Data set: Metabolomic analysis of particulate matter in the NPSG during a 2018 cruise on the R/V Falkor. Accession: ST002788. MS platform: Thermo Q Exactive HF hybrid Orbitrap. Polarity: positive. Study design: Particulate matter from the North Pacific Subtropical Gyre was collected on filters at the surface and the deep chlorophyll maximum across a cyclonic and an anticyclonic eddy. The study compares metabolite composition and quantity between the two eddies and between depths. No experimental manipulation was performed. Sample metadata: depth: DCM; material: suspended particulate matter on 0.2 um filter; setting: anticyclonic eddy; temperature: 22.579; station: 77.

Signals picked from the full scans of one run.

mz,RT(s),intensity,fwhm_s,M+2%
110.035,402,1.2e5,16,-
153.041,402,1.1e5,16,-
215.065,402,8.2e4,20,-
434.275,402,6.9e4,34,-
394.208,402,6.8e4,27,-
323.188,402,5.8e4,15,-
197.081,402,5.4e4,9,-
338.181,403,7.2e4,76,-
404.264,403,6.7e4,52,-
122.105,403,6.3e4,12,-
271.190,403,6.0e4,13,-
226.108,404,8.0e4,171,-
432.259,404,5.7e4,21,-
380.192,404,4.7e4,10,-
130.134,404,1.3e5,4,-
367.094,404,1.2e5,73,-
140.082,404,1.2e5,18,-
101.108,404,8.6e4,25,-
113.071,404,8.5e4,5,-
188.092,404,7.6e4,113,-
244.191,404,7.0e4,78,-
60.064,404,6.7e4,15,-
62.982,404,6.5e4,11,-
402.248,404,6.5e4,7,-
110.069,404,5.5e4,5,-
110.105,404,5.4e4,43,-
170.089,405,1.3e5,474,-
146.154,405,1.1e5,17,-
286.165,405,6.3e4,100,-
232.191,405,5.8e4,17,-
85.029,405,5.4e4,20,-
222.149,406,6.2e4,20,-
411.989,406,6.0e4,12,-
218.103,407,7.8e4,141,-
354.051,407,7.2e4,36,-
394.207,407,6.7e4,29,-
161.133,407,6.6e4,23,-
406.207,407,5.5e4,27,-
93.041,407,5.5e4,18,-
122.071,408,6.3e4,157,-
